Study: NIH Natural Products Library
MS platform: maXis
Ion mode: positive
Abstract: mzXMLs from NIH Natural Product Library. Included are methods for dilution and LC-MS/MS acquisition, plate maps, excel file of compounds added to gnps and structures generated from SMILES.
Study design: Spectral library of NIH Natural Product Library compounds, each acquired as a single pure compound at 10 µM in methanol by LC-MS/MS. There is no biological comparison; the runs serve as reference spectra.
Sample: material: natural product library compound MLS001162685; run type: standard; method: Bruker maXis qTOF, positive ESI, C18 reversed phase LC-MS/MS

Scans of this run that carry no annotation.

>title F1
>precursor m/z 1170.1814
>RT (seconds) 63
mass/charge  RelativeIntensity
226.077  33
245.165  31
247.191  35
248.131  16
248.853  42
249.163  51
249.197  100
250.200  41
250.806  12
251.162  19
251.197  35
262.092  11
630.757  27
631.757  34
647.785  39
666.736  36
763.144  5
795.818  33
832.640  24
876.664  15
943.959  35

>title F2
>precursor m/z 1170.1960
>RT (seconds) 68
mass/charge  RelativeIntensity
138.111  28
152.141  31
189.976  16
247.185  18
248.003  10
248.187  20
249.196  100
249.223  9
250.057  5
250.200  19
251.209  23
317.375  19
529.825  20
592.812  21
656.125  8
736.784  15
771.699  18
843.617  17
871.751  9
878.622  9
925.671  21

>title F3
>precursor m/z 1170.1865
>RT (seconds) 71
mass/charge  RelativeIntensity
167.057  23
230.290  10
231.251  16
247.175  52
248.153  11
248.178  21
248.916  30
249.139  15
249.198  100
250.110  17
250.197  38
250.914  9
251.197  27
477.989  4
629.843  18
714.669  25
767.646  20
944.978  21
1022.615  14
1024.863  18
1055.513  25
1087.912  17
1127.510  32

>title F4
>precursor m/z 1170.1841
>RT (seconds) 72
mass/charge  RelativeIntensity
112.073  10
123.937  17
247.185  18
248.809  12
249.195  100
250.195  25
253.075  7
255.073  7
282.262  6
574.942  2
594.835  5
629.793  11
671.819  5
695.170  13
751.179  2
922.029  9
946.074  14
967.875  12
982.050  12
1039.461  6
1114.882  15

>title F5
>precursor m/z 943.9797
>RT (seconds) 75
mass/charge  RelativeIntensity
225.115  96
292.918  62
345.990  100
368.960  65
485.775  58
507.494  76
544.814  51
589.184  62
596.861  58
610.204  60
616.701  45
635.792  44
638.414  40
651.835  20
740.740  49
741.916  31
746.427  73
808.378  55
859.135  69

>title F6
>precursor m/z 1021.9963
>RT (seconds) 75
mass/charge  RelativeIntensity
212.072  30
394.936  29
551.436  36
562.511  42
571.502  11
727.673  23
755.645  22
772.590  29
788.521  23
809.024  25
814.672  22
851.963  29
912.795  23
943.993  100
944.077  39
944.993  42

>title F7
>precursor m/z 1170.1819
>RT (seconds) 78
mass/charge  RelativeIntensity
123.924  3
162.880  15
245.178  14
247.176  44
248.097  29
248.154  22
249.196  100
249.230  8
250.202  21
250.914  17
251.213  22
251.813  7
279.887  3
366.232  16
383.202  15
585.692  19
602.745  23
760.610  17
769.799  9
780.566  22
897.830  17
914.624  11
922.036  13
1000.027  15
1062.917  18
1065.384  13
1078.077  17
1140.749  12

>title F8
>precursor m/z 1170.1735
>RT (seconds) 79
mass/charge  RelativeIntensity
112.082  11
163.902  2
246.026  7
247.180  17
248.182  10
249.197  100
249.236  13
250.203  11
251.952  7
638.193  10
648.775  10
726.197  5
849.356  5
916.840  11

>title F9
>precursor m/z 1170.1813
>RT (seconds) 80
mass/charge  RelativeIntensity
247.179  29
248.179  15
249.198  100
250.196  22
335.155  16
373.716  2
740.805  9
858.185  12
869.903  2
870.384  7
902.650  6
982.608  12
1009.693  6
1159.243  9

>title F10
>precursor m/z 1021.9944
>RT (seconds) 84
mass/charge  RelativeIntensity
101.950  48
133.984  34
135.022  45
370.410  13
378.443  5
484.341  27
528.538  41
552.623  23
608.759  31
617.200  5
622.909  26
646.844  33
694.681  20
700.158  26
715.626  21
804.991  26
819.284  44
847.673  41
874.915  29
943.997  100
944.329  23
944.970  34
945.018  38
945.094  40
946.010  38
983.977  30
1021.990  27

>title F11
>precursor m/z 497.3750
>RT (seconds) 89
mass/charge  RelativeIntensity
126.129  18
150.125  14
183.209  11
184.932  14
199.030  14
229.740  19
247.174  40
248.197  10
249.199  100
250.196  44
251.147  23
264.890  20
320.303  22
420.353  20

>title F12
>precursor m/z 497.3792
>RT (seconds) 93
mass/charge  RelativeIntensity
135.856  7
141.983  11
249.195  100
250.101  5
250.205  24
251.093  6
251.205  7
356.884  11
403.045  10
